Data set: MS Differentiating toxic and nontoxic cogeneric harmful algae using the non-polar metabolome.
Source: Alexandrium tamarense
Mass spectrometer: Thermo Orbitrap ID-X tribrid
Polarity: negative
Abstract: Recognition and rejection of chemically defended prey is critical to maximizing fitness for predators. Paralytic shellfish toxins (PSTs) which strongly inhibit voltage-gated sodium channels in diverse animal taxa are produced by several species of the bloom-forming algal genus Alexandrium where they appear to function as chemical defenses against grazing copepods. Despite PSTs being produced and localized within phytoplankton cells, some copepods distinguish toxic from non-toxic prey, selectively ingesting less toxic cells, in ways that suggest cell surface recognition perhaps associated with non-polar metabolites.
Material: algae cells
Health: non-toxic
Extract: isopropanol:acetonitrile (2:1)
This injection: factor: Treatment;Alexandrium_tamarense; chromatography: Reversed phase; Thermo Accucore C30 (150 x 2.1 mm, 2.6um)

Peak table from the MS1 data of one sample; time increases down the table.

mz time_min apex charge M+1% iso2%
644.575 7.08 1.5e5 1 43 -
1054.806 7.08 3.4e5 1 64 22
1148.810 7.08 2.1e5 1 82 33
1840.462 7.08 1.7e5 1 154 -
831.636 7.09 6.2e5 1 57 17
1596.119 7.10 2.8e5 1 103 56
958.751 7.10 2.7e5 1 60 19
1083.772 7.11 1.0e5 1 76 -
712.578 7.12 4.5e5 - - -
293.176 7.12 4.4e5 1 23 -
933.683 7.12 1.3e5 1 77 -
1735.064 7.12 1.2e5 1 90 54
609.594 7.13 4.9e5 1 37 -
933.756 7.13 3.1e5 1 74 -
781.562 7.13 2.4e5 1 69 -
1060.804 7.14 1.1e5 1 59 -
1103.846 7.15 2.0e5 1 66 26
1913.480 7.15 1.1e5 1 150 -
1162.826 7.16 1.6e5 1 83 -
1060.768 7.16 1.2e5 1 66 -
1037.780 7.17 2.3e5 1 58 -
932.443 7.18 1.3e5 1 47 -
437.023 7.20 1.5e5 - - -
1117.862 7.21 1.5e5 1 88 -
158.975 7.22 6.7e5 - - -
1457.944 7.22 2.9e5 1 103 61
1068.822 7.22 1.6e5 1 70 -
732.446 7.23 3.4e5 2 93 -
1487.883 7.23 2.2e5 1 80 43
1114.662 7.23 1.1e5 - - -
958.751 7.24 2.7e5 1 72 19
1279.754 7.24 2.5e5 1 87 45
1066.807 7.24 1.5e5 1 51 -
1386.946 7.27 1.0e5 - - -
1357.912 7.27 9.5e4 1 86 -
341.145 7.28 1.4e5 - - -
1082.838 7.29 1.6e5 1 77 -
1433.944 7.30 1.8e5 1 87 36
696.651 7.31 1.0e5 - - -
593.082 7.32 1.1e5 - - -
1383.928 7.34 5.1e5 1 95 42
1080.822 7.34 1.5e5 1 80 -
1265.846 7.34 9.6e4 1 69 -
248.961 7.34 3.1e5 - - -
776.434 7.34 2.0e5 1 53 -
1371.055 7.34 1.7e5 1 84 39
587.013 7.34 9.7e4 - - -
1062.820 7.35 2.4e5 1 66 26
403.001 7.35 9.5e4 - - -
316.948 7.36 1.5e5 - - -
351.008 7.36 1.0e5 - - -
452.923 7.36 9.5e4 - - -
1435.959 7.39 1.4e5 1 95 -
384.935 7.39 1.1e5 - - -
1094.838 7.41 9.6e4 1 57 -
1407.961 7.42 9.7e4 1 112 -
231.932 7.44 1.1e5 - - -
1569.980 7.45 4.1e5 1 111 63
773.495 7.45 1.8e5 1 53 -
773.997 7.47 1.6e5 - - -
1588.085 7.48 1.7e5 1 123 67
1521.919 7.48 1.1e5 - - -
1453.932 7.49 5.8e5 1 91 45
1411.959 7.49 3.3e5 1 98 48
1665.958 7.51 2.0e5 - - -
1522.922 7.51 1.1e5 1 53 -
1635.167 7.53 1.2e5 1 143 75
950.433 7.54 1.9e5 1 50 -
1488.053 7.54 1.2e5 1 104 59
1514.069 7.55 1.5e5 1 119 89
1566.973 7.57 1.3e5 1 88 71
1592.993 7.59 1.7e5 1 116 84
1649.183 7.59 1.4e5 1 104 64
384.935 7.60 1.1e5 - - -
1602.121 7.61 1.2e5 1 97 -
1716.171 7.63 1.4e5 1 89 58
1435.992 7.65 4.0e5 1 94 49
1607.007 7.69 1.3e5 1 118 72
1207.754 7.70 2.3e5 1 100 42
1517.176 7.70 9.7e4 1 110 51
1616.115 7.71 3.4e5 1 88 60
1413.975 7.71 1.9e5 1 78 55
996.739 7.74 9.5e4 - - -
1680.049 7.76 1.3e5 - - -
1542.101 7.78 3.1e5 1 87 52
1480.153 7.78 1.9e5 1 44 18
1313.943 7.78 1.5e5 1 90 30
1479.150 7.78 1.2e5 - - -
1448.004 7.78 1.2e5 1 71 36
1595.009 7.79 3.7e5 1 128 80
1516.085 7.79 2.4e5 1 91 45
1621.024 7.80 5.9e5 1 117 69
1630.153 7.85 2.8e5 1 114 71
384.935 7.86 1.3e5 - - -
452.923 7.86 1.2e5 - - -
1703.075 7.89 3.6e5 1 138 101
257.052 7.92 1.3e5 - - -
1609.024 7.92 1.0e5 1 96 64
1545.208 7.94 1.3e5 1 95 56
1644.169 7.95 4.0e5 1 103 56
747.609 7.96 3.0e5 - - -
748.616 7.98 2.8e5 1 57 -
1687.080 8.02 3.5e5 1 113 84
1456.029 8.05 1.2e5 - - -
1457.033 8.08 9.7e4 1 60 -
384.935 8.10 2.8e5 - - -
520.911 8.11 1.7e5 - - -
452.923 8.11 2.9e5 - - -
1470.045 8.16 1.1e5 1 86 48
1582.084 8.20 1.3e5 1 125 64
1556.069 8.21 1.1e5 1 98 -
1671.049 8.22 2.8e5 1 133 91
405.071 8.25 1.1e5 - - -
180.973 8.26 2.9e5 - - -
257.052 8.26 1.9e5 - - -
437.043 8.26 9.7e4 - - -
345.104 8.27 3.2e5 1 11 -
299.099 8.28 6.7e5 1 11 5
505.011 8.28 1.3e5 - - -
451.039 8.28 1.1e5 - - -
479.091 8.29 1.4e5 - - -
1596.100 8.32 9.6e4 1 103 103
391.001 8.36 1.6e5 - - -
192.989 8.37 1.4e5 - - -
588.897 8.37 1.9e5 - - -
358.994 8.39 1.4e5 - - -
273.017 8.39 9.8e4 - - -
483.009 8.40 1.2e5 - - -
569.022 8.40 1.1e5 - - -
373.010 8.41 2.0e5 - - -
341.004 8.41 1.7e5 - - -
656.885 8.41 1.3e5 - - -
510.882 8.41 1.2e5 - - -
423.007 8.42 1.7e5 - - -
1610.115 8.50 1.5e5 1 120 79
943.761 8.50 5.9e5 1 65 21
174.956 8.54 1.1e5 - - -
1624.131 8.60 3.1e5 1 119 81
1598.115 8.60 1.1e5 1 93 69
218.989 8.63 9.7e4 - - -
405.017 8.64 1.6e5 - - -
455.014 8.68 1.5e5 - - -
401.005 8.70 9.7e4 - - -
300.992 8.73 1.3e5 - - -
158.975 8.74 2.6e5 - - -
656.885 8.74 1.4e5 - - -
268.986 8.77 1.1e5 - - -
452.923 8.78 5.9e5 1 10 -
442.894 8.78 2.0e5 - - -
588.897 8.82 3.0e5 - - -
578.868 8.82 1.3e5 - - -
469.030 8.89 1.4e5 - - -
1337.869 8.89 1.2e5 1 107 48
276.992 8.91 1.2e5 - - -
316.948 8.92 5.0e5 - - -
397.889 8.92 1.1e5 - - -
384.935 8.96 5.1e5 - - -
374.906 8.97 1.4e5 - - -
520.911 8.98 4.3e5 - - -
510.882 8.98 1.7e5 - - -
588.897 8.99 3.2e5 - - -
724.872 9.02 1.1e5 - - -
792.860 9.02 9.5e4 - - -
578.868 9.02 1.7e5 - - -
714.844 9.02 9.7e4 - - -
646.856 9.07 1.1e5 - - -
308.998 9.08 1.4e5 - - -
323.013 9.08 1.3e5 - - -
320.998 9.12 1.1e5 - - -
408.992 9.14 1.0e5 - - -
656.885 9.15 1.7e5 - - -
387.026 9.15 1.3e5 - - -
250.995 9.15 1.2e5 - - -
226.995 9.16 1.0e5 - - -
218.989 9.17 1.1e5 - - -
332.998 9.26 1.1e5 - - -
306.919 9.27 1.4e5 - - -
440.998 9.39 1.1e5 - - -
433.012 9.40 1.2e5 - - -
583.038 9.40 1.0e5 - - -
501.036 9.41 1.3e5 - - -
315.007 9.41 1.1e5 - - -
555.007 9.41 1.0e5 - - -
465.018 9.42 1.1e5 - - -
435.007 9.43 9.9e4 - - -
401.005 9.46 1.0e5 - - -
451.002 9.47 1.1e5 - - -
601.029 9.48 1.3e5 - - -
487.020 9.49 1.5e5 - - -
619.020 9.50 1.0e5 - - -
350.988 9.51 9.7e4 - - -
579.027 9.63 1.1e5 - - -
537.018 9.66 1.2e5 - - -
551.037 9.66 1.0e5 - - -
473.005 9.79 1.4e5 - - -
593.082 9.81 1.3e5 - - -
500.853 10.35 1.2e5 - - -
659.071 10.46 9.8e4 - - -
636.827 10.55 1.5e5 - - -
645.056 10.70 1.0e5 - - -
512.879 10.79 1.4e5 - - -
706.812 10.80 1.0e5 - - -
623.113 10.83 1.0e5 - - -
173.435 10.85 9.5e4 - - -
444.891 10.90 1.2e5 - - -
510.882 10.92 3.7e5 - - -
578.868 11.04 3.8e5 - - -
580.865 11.05 1.4e5 - - -
908.778 11.05 1.1e5 - - -
306.919 11.10 2.0e5 - - -
238.932 11.11 1.2e5 - - -
638.824 11.24 1.1e5 - - -
774.799 11.24 1.0e5 - - -
772.802 11.30 1.7e5 - - -
568.839 11.30 1.4e5 - - -
173.435 11.30 9.9e4 - - -
218.989 11.35 1.1e5 - - -
625.110 11.36 9.6e4 - - -
570.837 11.38 9.7e4 - - -
840.790 11.41 1.3e5 - - -
646.856 11.44 4.2e5 - - -
609.098 11.44 1.0e5 - - -
374.906 11.55 2.5e5 - - -
611.095 11.55 1.1e5 - - -
714.844 11.57 3.5e5 1 12 38
442.894 11.58 3.1e5 - - -
704.815 11.63 1.5e5 - - -
648.853 11.67 1.3e5 - - -
782.831 11.67 3.2e5 1 16 33
1054.781 11.68 1.0e5 - - -
850.819 11.69 2.6e5 1 16 32
918.806 11.69 2.4e5 - - -
986.794 11.69 1.4e5 - - -
685.864 11.69 1.1e5 - - -
351.008 11.71 9.5e4 - - -
355.019 11.72 1.5e5 - - -
473.005 11.72 1.3e5 - - -
483.009 11.72 1.3e5 - - -
401.005 11.72 1.1e5 - - -
419.032 11.72 1.1e5 - - -
551.034 11.72 1.0e5 - - -
821.839 11.72 9.7e4 - - -
657.888 11.73 1.9e5 1 32 -
787.846 11.73 1.1e5 - - -
1336.761 11.73 1.0e5 - - -
928.835 11.74 6.3e5 1 15 -
1200.785 11.74 1.9e5 - - -
894.842 11.74 1.8e5 - - -
962.829 11.74 1.8e5 - - -
291.008 11.74 1.4e5 - - -
1166.792 11.74 1.2e5 - - -
204.989 11.74 1.1e5 - - -
387.026 11.74 1.0e5 - - -
437.023 11.74 1.0e5 - - -
826.854 11.75 2.3e5 1 21 -
1030.816 11.75 1.8e5 - - -
487.020 11.75 1.5e5 - - -
323.013 11.75 1.3e5 - - -
405.017 11.75 1.3e5 - - -
423.007 11.75 1.3e5 - - -
811.464 11.75 1.2e5 - - -
1098.804 11.75 1.2e5 - - -
996.823 11.76 4.8e5 1 25 -
180.973 11.76 3.1e5 - - -
758.866 11.76 2.5e5 1 14 -
1132.798 11.76 2.4e5 1 24 -
672.859 11.76 9.6e4 - - -
1064.810 11.77 3.6e5 - - -
690.879 11.77 2.7e5 - - -
469.030 11.77 1.3e5 - - -
455.014 11.77 1.3e5 - - -
1234.779 11.77 1.1e5 - - -
1268.773 11.77 1.1e5 - - -
358.994 11.77 1.0e5 - - -
226.995 11.77 9.5e4 - - -
259.002 11.78 1.4e5 - - -
308.998 11.79 1.4e5 - - -
241.011 11.79 1.1e5 - - -
730.829 11.82 1.1e5 - - -
844.595 11.83 3.1e5 - - -
594.854 11.83 1.3e5 - - -
526.868 11.83 1.1e5 - - -
322.904 11.83 1.0e5 - - -
159.975 11.83 9.9e4 - - -
254.917 11.83 9.5e4 - - -
811.464 11.85 1.5e5 1 63 -
814.483 11.85 1.1e5 - - -
174.956 11.92 1.2e5 - - -
